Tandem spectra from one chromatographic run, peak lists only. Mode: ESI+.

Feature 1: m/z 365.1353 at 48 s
105.0337:12 147.0376:12 153.0664:11 167.0699:12 172.8894:7 185.0744:9 199.0403:11 205.0955:12 207.0102:8 210.9701:6 217.0388:5 220.2337:9 224.1777:10 227.0979:12 233.0618:13 233.1164:12 242.0227:7 243.0970:6 244.2606:7 246.0502:7 250.0356:8 253.0242:8 290.9779:8 301.0978:6 305.1400:7 305.2824:12 331.1846:6 365.1373:100

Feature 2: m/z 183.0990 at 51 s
80.1047:9 88.9323:10 93.0659:11 97.9674:11 97.9900:11 99.0800:12 109.0625:10 119.0877:10 123.0824:11 124.0407:9 125.0570:12 127.0766:9 129.8795:10 139.1063:10 140.0763:13 141.0496:11 141.0913:9 141.9568:17 142.9779:9 143.9922:10 147.0448:13 148.0493:10 149.9808:9 155.0673:9 159.9686:24 165.0907:18 177.9770:9 183.0997:100

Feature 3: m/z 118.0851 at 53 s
99.0405:11 101.0206:15 106.0343:19 118.0861:100

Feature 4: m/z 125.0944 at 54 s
83.0600:31 91.0538:44 97.1034:37 104.0743:16 106.9430:20 106.9928:37 107.0831:41 107.9486:29 108.0436:32 125.0971:100

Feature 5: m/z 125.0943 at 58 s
81.0699:50 88.9398:48 106.9389:38 107.0857:85 107.9444:51 125.0958:100

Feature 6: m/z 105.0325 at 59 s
78.7018:5 81.1328:4 105.0319:100

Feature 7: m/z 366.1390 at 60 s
101.0586:32 127.0789:33 132.1024:28 146.0486:27 157.0833:43 159.0959:26 173.0489:30 175.0788:30 183.1015:26 185.0811:66 195.0668:39 206.0989:24 223.1016:43 225.0983:28 233.0836:26 234.0820:36 239.0877:33 251.0771:27 288.0793:29 288.1400:29 296.0864:34 297.0072:37 326.0534:38 332.9814:31 339.2130:29 347.3188:33 350.1996:31 366.1382:100

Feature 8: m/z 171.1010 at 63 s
96.0855:38 99.0424:29 107.0849:33 111.0415:24 113.0954:31 117.0680:38 124.0805:38 124.1182:27 125.0278:28 125.1412:16 126.0501:26 131.1035:33 135.0776:25 139.9728:18 152.0327:35 153.0220:34 153.0860:35 154.0837:16 155.0717:35 171.1032:100

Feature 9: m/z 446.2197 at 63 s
86.0983:52 106.0465:37 131.9721:36 132.1010:100 135.0545:37 165.0962:67 197.0121:44 216.1260:36 234.0843:44 237.0327:39 239.0937:50 253.0811:45 265.9791:41 267.0435:42 269.0124:38 276.1173:36 277.0330:36 283.0338:39 283.1275:45 289.1564:42 311.1837:38 311.8187:37 315.0105:47 337.1016:39 381.9803:36 388.0768:45 399.0790:39 446.2224:36

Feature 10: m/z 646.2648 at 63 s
149.0601:100 150.0629:12 151.0636:7 211.0566:5 223.1074:7 249.0558:6 266.0634:7 272.0235:6 274.0271:5 287.0544:7 293.0907:6 294.9995:6 307.1363:6 315.1222:41 316.1309:12 317.1327:6 332.1526:16 333.1543:15 334.2011:7 335.1466:5 335.1721:6 337.1040:45 357.1563:6 461.0463:7 490.0471:6 580.0131:8 613.1024:6 644.1395:6

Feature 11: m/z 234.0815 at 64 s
107.0540:60 113.0573:56 122.0583:47 127.0811:60 127.1080:64 130.9760:44 133.0911:60 137.0973:79 147.0375:82 153.9554:60 157.0788:49 159.0557:56 165.0578:52 182.1584:39 197.0818:52 199.0906:42 200.1044:63 201.1011:59 205.1580:51 217.1295:47 223.0628:62 234.0825:100

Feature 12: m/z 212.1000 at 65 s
102.9114:10 105.0317:43 106.0383:8 121.0611:9 121.9178:10 135.0475:10 135.0775:7 137.0950:6 139.0758:6 140.0763:10 143.9970:7 149.0600:100 150.0416:8 150.0626:9 151.0381:11 153.0515:8 155.0822:12 159.0776:7 166.0476:7 167.1740:9 177.0559:10 183.0582:6 192.9568:12 193.0783:11 195.0320:7 195.0916:11 196.1258:11 200.9996:10

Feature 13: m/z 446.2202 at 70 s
112.0725:23 114.0636:27 130.0972:29 132.1000:100 133.1044:32 149.0618:30 154.9858:23 163.0999:31 181.0469:25 188.9986:25 206.1161:26 227.0531:25 227.0741:23 228.0906:28 251.1308:26 255.0552:35 260.9107:23 267.0535:24 270.1484:33 288.0085:23 289.0620:27 315.0987:29 331.2282:25 337.1165:24 341.1085:29 387.1770:30 417.0719:22 444.3414:23

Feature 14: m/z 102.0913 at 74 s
79.0161:100 88.0228:37 97.0290:30 102.0892:53

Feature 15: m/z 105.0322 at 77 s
79.0179:39 84.9567:30 88.0236:34 105.0327:100

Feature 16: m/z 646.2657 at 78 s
105.0317:18 106.0364:17 149.0574:100 150.0610:45 151.0711:17 249.1250:13 253.1572:16 271.9910:19 315.1233:56 315.1660:14 316.1258:35 332.1433:15 334.1905:13 335.1141:15 335.1833:17 337.1065:80 337.1757:20 338.1136:16 365.1386:16 375.1698:19 407.0570:14 411.1257:14 423.1876:14 440.1236:20 539.0701:15 554.5204:19 603.1569:14 627.1710:14

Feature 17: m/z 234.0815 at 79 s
105.0317:100 117.8717:37 122.0892:8 130.0813:75 141.0544:79 143.1730:71 153.0937:85 155.0674:76 155.1046:29 160.9895:74 163.0745:60 169.0841:78 171.1141:65 175.1498:76 177.9814:62 199.0919:81 199.1328:56 205.9847:19 216.0969:68 216.1203:88 221.0694:22 227.9585:50 234.0790:64

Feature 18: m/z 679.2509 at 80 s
97.0779:3 163.0728:3 188.0704:3 221.1136:3 225.9728:2 226.9810:3 243.0978:3 260.2495:3 274.2476:3 281.1375:3 307.0771:3 316.1263:2 327.1093:3 333.9867:3 334.1756:2 337.1040:46 338.1078:18 345.2176:3 357.9832:3 363.1846:3 365.0508:3 365.1365:100 366.1413:26 367.1416:8 423.0727:3 438.1237:3 477.2256:3 503.0250:2

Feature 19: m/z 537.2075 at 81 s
125.0967:12 150.0636:11 205.0869:10 209.1118:6 212.0309:11 223.0943:9 224.2787:8 225.1087:33 227.0858:9 266.0342:8 280.0753:8 285.0640:8 298.1283:11 302.1541:10 309.0238:5 337.1031:100 338.1024:13 338.1336:9 365.1458:7 367.1884:9 377.0429:9 377.1896:6 395.0586:7 423.2526:8 481.1375:7 497.2282:8 503.1008:7 520.0094:7

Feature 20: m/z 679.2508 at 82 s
150.0564:3 167.0688:3 233.0770:3 243.1015:4 279.0683:3 289.9616:2 296.2027:2 300.1638:3 305.0220:2 315.1059:2 322.2883:3 328.9276:2 336.2357:2 337.1040:51 337.1509:2 338.1078:9 339.1070:6 340.3121:2 363.1887:2 364.9182:3 365.0852:4 365.1367:100 366.1411:21 368.1518:3 369.1491:3 599.1407:3 635.3313:3 659.1138:3

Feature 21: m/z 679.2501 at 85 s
150.0586:3 163.0758:3 178.2279:2 217.8271:2 225.1070:3 243.0999:2 245.0159:2 250.0636:3 279.0548:2 303.1914:3 319.1482:3 332.1473:3 333.1443:2 337.1047:65 337.1429:5 338.1082:18 339.1121:3 339.1870:2 349.1584:2 365.1359:100 366.1381:22 367.1417:13 369.1220:4 389.0915:3 453.2937:2 466.0362:2 509.0705:3 532.1963:2

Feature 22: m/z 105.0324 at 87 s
76.0735:16 105.0326:100

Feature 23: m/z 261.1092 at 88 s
86.0577:100 105.0316:38 107.0869:61 109.0646:43 116.1300:52 132.1031:67 137.0950:36 143.9707:35 143.9994:37 145.1059:48 151.1076:37 165.0859:43 171.0853:64 176.9696:38 180.0210:52 199.1081:42 199.1299:41 207.1359:43 208.1441:43 215.0577:46 217.0121:39 224.1626:50 225.1174:48 225.1476:56 242.2174:38 243.1960:42 245.0253:39 245.1478:48

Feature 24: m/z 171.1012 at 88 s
93.0696:54 95.0516:35 101.0725:56 106.0731:51 107.0828:42 111.0457:67 111.0813:80 114.0890:43 123.0795:32 124.0362:31 125.0923:47 127.0833:16 135.0452:12 148.0154:40 150.0416:43 153.0805:52 155.0698:100 155.1028:92 157.0389:55

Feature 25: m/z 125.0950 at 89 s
83.0455:29 84.9585:23 93.0314:25 95.0807:27 97.9908:27 106.9903:16 107.0819:64 108.0883:43 125.0962:100

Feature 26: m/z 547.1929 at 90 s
118.9729:7 136.0707:7 207.0590:4 222.1142:8 225.0776:7 233.0778:38 234.0809:7 238.2710:6 243.0508:5 245.0724:5 249.9919:6 261.1357:5 264.7523:6 302.1615:8 320.9980:6 329.1082:7 337.1043:100 338.1065:25 339.1070:11 340.1915:7 340.3235:5 365.1350:8 366.1232:4 407.0711:6 409.0529:7 451.0459:4 493.1418:6 513.1565:4

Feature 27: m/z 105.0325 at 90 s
88.0200:37 105.0339:100

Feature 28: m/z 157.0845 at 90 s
85.0704:16 93.0315:28 96.0525:9 97.0663:30 106.9884:22 110.0406:25 112.0747:24 121.0591:37 134.9969:18 139.0739:34 139.1089:23 141.0900:23 157.0843:100

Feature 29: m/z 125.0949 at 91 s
94.0255:30 107.0845:54 108.0851:40 125.0949:100

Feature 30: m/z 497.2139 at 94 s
94.0619:6 133.0444:8 137.0554:5 161.0550:6 167.0661:5 185.0826:15 209.0859:8 228.0964:5 253.0620:5 277.0363:5 283.0973:5 287.2497:5 289.1158:5 295.0916:5 298.1694:6 299.1121:5 317.1202:6 320.0935:5 337.0634:6 337.1047:100 337.1666:8 338.1065:22 339.1108:7 340.1726:5 353.1255:6 367.0360:6 471.1137:6 472.1887:5

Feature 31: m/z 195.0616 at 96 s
95.0458:37 105.0703:50 109.0272:37 125.0545:49 135.0845:43 135.1191:48 136.0334:51 136.0724:46 142.0927:45 154.9609:37 163.1277:47 168.0980:43 174.0465:50 178.0847:33 179.0685:100 179.1074:52 195.0630:42

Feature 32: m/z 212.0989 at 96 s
79.9038:8 85.0574:7 99.0424:6 105.0335:31 106.0383:6 107.0549:12 123.0508:6 133.0957:6 148.1000:9 149.0587:100 150.0611:26 151.0441:4 153.0540:6 155.0723:6 163.0719:15 170.1221:3 177.1178:10 180.9638:4 181.0868:7 193.0148:6 193.0866:7 195.0615:10 195.1022:18 196.1259:8 197.0121:7 197.1154:10 203.8788:7 209.0457:11

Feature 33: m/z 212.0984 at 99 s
93.0660:4 95.0478:5 97.0662:4 99.0820:8 105.0320:29 106.0355:10 106.1203:4 107.0850:4 111.0793:4 123.0377:4 125.0146:4 125.0588:5 131.0831:4 133.0866:4 135.0430:5 149.0592:100 150.0620:23 153.1009:5 163.0339:5 165.1244:4 171.0985:6 175.1078:6 177.0904:4 193.0474:5 195.0613:6 195.1029:4 196.1288:6 205.0814:5

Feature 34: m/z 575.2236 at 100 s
149.0573:20 184.1304:20 199.0964:21 215.0608:25 217.0741:19 227.1250:16 233.0767:27 241.0596:23 257.0974:18 257.1357:17 261.1115:29 262.1451:17 263.1664:22 284.1655:17 285.0643:32 287.0479:18 306.9972:30 313.1824:19 337.1044:44 338.1080:41 365.1360:100 365.1993:26 366.1432:17 367.1431:18 377.1475:19 385.0872:18 387.1613:18 463.0506:19

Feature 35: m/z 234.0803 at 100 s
84.9531:9 98.9831:100 105.0296:66 131.0672:54 143.0869:72 161.0930:65 162.0633:44 164.9916:71 171.1011:85 173.1248:78 175.0841:84 176.0639:82 178.9959:76 181.1191:85 183.1391:76 190.1318:78 193.0509:84 199.0964:57 201.0027:68 201.1154:63 220.9631:65 234.0767:75

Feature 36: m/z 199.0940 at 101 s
95.0501:26 99.0444:16 101.0246:17 115.0785:24 122.0716:19 127.0717:21 128.9479:21 135.0946:20 139.0735:21 139.1064:17 139.1322:16 140.0421:19 141.0591:22 155.9722:25 159.9696:16 171.1348:19 176.0375:22 176.9750:16 179.0915:23 181.0468:21 181.0827:44 181.1217:27 183.0019:19 183.1002:31 189.0641:17 196.0536:21 197.0122:19 199.0944:100

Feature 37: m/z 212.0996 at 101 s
81.0666:6 95.0458:9 105.0319:40 106.0343:6 106.8454:6 107.0438:6 109.0605:5 131.0967:6 134.0101:6 135.0799:7 148.0372:7 149.0586:100 150.0618:23 151.0588:6 151.0759:6 154.1035:6 155.0649:6 163.0440:6 165.0911:7 167.0688:6 169.1203:6 177.0978:6 183.0503:7 194.9418:7 195.1044:8 195.1150:8 196.0655:6 212.0993:12

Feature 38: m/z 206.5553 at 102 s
79.0602:50 83.0473:44 105.0287:46 124.0806:100 125.0968:64 141.0874:98 146.0606:34 147.1196:35 149.0159:30 151.0710:41 160.1180:45 160.9945:33 161.9949:61 169.0841:44 180.0052:55 181.9975:29 184.8269:5 187.0931:15 188.0650:32 190.1151:26 191.0948:43 195.0473:17 197.0345:20 198.0095:28

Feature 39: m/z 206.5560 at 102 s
90.0474:40 105.0327:100 105.0520:42 109.0605:40 113.0595:31 121.0590:26 123.0795:35 133.0820:38 136.0891:44 145.9285:34 147.0689:21 149.1021:48 152.1014:34 154.1479:34 157.0963:43 158.0770:44 165.1320:34 169.0815:44 171.0931:41 177.0861:40 179.0000:34 180.0638:31 187.0943:54 189.1137:40 191.2377:42 195.0480:39 204.9020:31 205.0443:41

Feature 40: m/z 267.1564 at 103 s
99.0404:34 105.0316:28 113.0552:26 127.0453:44 133.1003:22 139.1064:30 146.0750:43 148.1219:37 187.0985:9 191.0673:29 199.0150:25 204.0322:25 207.1131:26 209.0774:26 212.1033:33 216.9802:34 219.1730:15 221.1521:29 222.1198:39 233.1862:25 235.0080:19 248.0968:30 250.1424:25 251.2377:43 265.1356:26 267.1569:100

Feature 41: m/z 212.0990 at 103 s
82.9224:8 86.0946:10 105.0323:27 106.0363:6 107.0564:7 135.0430:6 149.0579:100 150.0621:24 151.0783:6 153.0541:8 154.0714:6 155.0733:10 163.0770:6 166.1246:7 167.0718:5 167.1073:8 167.1433:6 170.1247:7 186.9571:7 192.0771:10 193.0397:4 193.0867:6 195.0639:5 195.0956:4 195.1278:3 196.1371:8

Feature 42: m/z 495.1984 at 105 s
87.0416:6 97.0211:8 134.0676:6 168.0697:7 170.0547:6 178.0794:7 185.0134:6 185.0824:31 186.0918:7 194.0660:7 196.0870:6 211.0133:6 219.0229:8 227.0910:11 251.0896:11 281.1065:6 282.1083:6 283.1610:6 285.1715:6 299.7712:6 314.0904:6 323.2024:6 337.1042:100 338.1079:32 338.1570:6 347.1335:8 371.0726:6 435.1166:6

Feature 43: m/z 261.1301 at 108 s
95.0458:18 95.8615:19 114.1102:15 118.0594:20 125.0967:36 129.0494:18 137.0577:16 143.1062:19 143.1656:21 163.1149:16 171.1113:21 172.1269:16 187.0168:20 198.1073:16 206.1386:15 210.1161:21 222.0870:24 224.1298:15 225.1498:20 225.1815:15 227.1195:16 233.0676:15 239.0567:19 242.1771:18 243.0803:26 243.1773:16 255.0802:15 261.1279:100

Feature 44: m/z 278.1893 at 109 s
87.0415:38 105.0682:32 109.1019:37 117.0704:48 120.0876:33 130.0857:37 137.0181:40 155.0846:44 166.0937:32 167.1097:43 173.1141:34 185.0836:32 187.0739:37 191.0691:42 191.0922:34 192.0940:41 205.0811:37 218.1038:45 233.1253:63 234.1327:40 243.1804:39 245.2306:35 257.0683:41 259.1794:42 261.1865:37 268.0676:41 276.1601:33 278.1920:100

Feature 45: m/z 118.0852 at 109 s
99.9505:13 101.0045:13 101.0605:12 118.0856:100

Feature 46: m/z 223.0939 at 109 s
95.0419:14 109.1019:18 117.0679:18 117.0852:20 119.0832:20 127.0765:15 139.0710:12 143.0729:6 144.9957:21 146.0556:18 149.0206:20 149.0945:18 155.8579:14 156.9940:17 159.9644:14 165.0909:13 168.0670:18 169.1097:9 174.0674:18 187.1265:24 189.1131:15 193.0672:18 196.1035:12 205.0742:21 205.1124:6 207.1329:8 211.0564:18 223.0954:100

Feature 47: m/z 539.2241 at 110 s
133.0429:4 149.0570:4 211.0969:5 216.0674:7 223.0995:6 225.1093:27 225.1427:5 243.1215:4 252.1330:6 263.0982:5 284.1535:5 289.7344:6 303.9394:5 307.9901:4 320.9938:5 325.1598:5 336.9866:4 337.1047:100 338.1068:19 339.1063:6 351.0291:4 365.1346:13 366.1316:10 366.1567:6 367.1386:8 368.1601:5 439.1309:6 444.1772:5

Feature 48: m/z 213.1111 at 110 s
105.0360:53 113.0572:35 123.0785:63 127.0720:53 138.0555:49 139.9727:54 140.9504:47 149.0569:55 150.0648:100 151.1197:49 155.0667:57 158.9804:63 162.0580:39 165.0577:40 169.0865:53 170.1142:42 172.0799:57 179.0674:38 179.1050:57 183.0178:44 193.0313:51 194.1237:49 195.1018:48 195.1198:46 195.1693:41 196.0311:47 197.0315:59 213.1094:70

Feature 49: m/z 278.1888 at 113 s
105.0315:28 105.0723:22 113.1017:29 115.0379:26 123.0442:21 137.0205:29 149.0255:23 163.0439:32 172.0304:26 181.0841:20 191.0875:30 204.0973:23 211.1171:22 218.1264:24 221.1312:37 232.0643:42 233.1010:23 233.1319:24 242.1524:29 243.0038:24 243.1557:24 245.1093:23 255.0358:24 258.9682:25 260.1243:29 261.0580:35 261.1544:26 278.1923:100

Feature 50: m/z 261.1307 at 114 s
96.9663:9 109.0646:9 133.0980:9 143.1045:14 149.1057:9 165.0834:8 181.0815:7 181.1136:10 183.0960:8 197.0596:9 199.0542:10 201.0392:8 204.0520:8 206.1501:8 207.1369:7 210.0817:12 211.0711:8 215.0898:9 218.1325:10 225.0923:13 225.1191:13 227.1634:7 228.2256:7 235.0994:7 243.1155:11 244.1984:10 245.1406:8 261.1293:100

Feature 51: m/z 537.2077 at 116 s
105.0357:6 117.9990:5 119.0703:6 183.0959:6 185.0779:6 188.1304:5 193.0839:6 195.1167:6 223.0925:10 224.0556:5 225.1092:19 250.1612:6 253.0526:7 253.1250:5 266.1185:6 282.1016:6 305.2024:5 314.0516:7 323.0701:5 323.1476:6 330.1254:5 337.1062:100 338.1070:38 339.1113:13 345.0589:5 358.0773:6 367.1009:6 535.1860:8

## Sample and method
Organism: Homo sapiens
MS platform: maXis
Study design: Surface skin metabolomics of surfers sampled at different body sites, plus a surfboard sample. Volunteers were each swabbed at nine body sites. The design allows comparison of body sites.
Preparation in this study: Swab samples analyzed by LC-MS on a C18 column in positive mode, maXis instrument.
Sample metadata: method: C18 column, positive mode, maXis; material: skin swab, head
Dataset: Surferbiome London
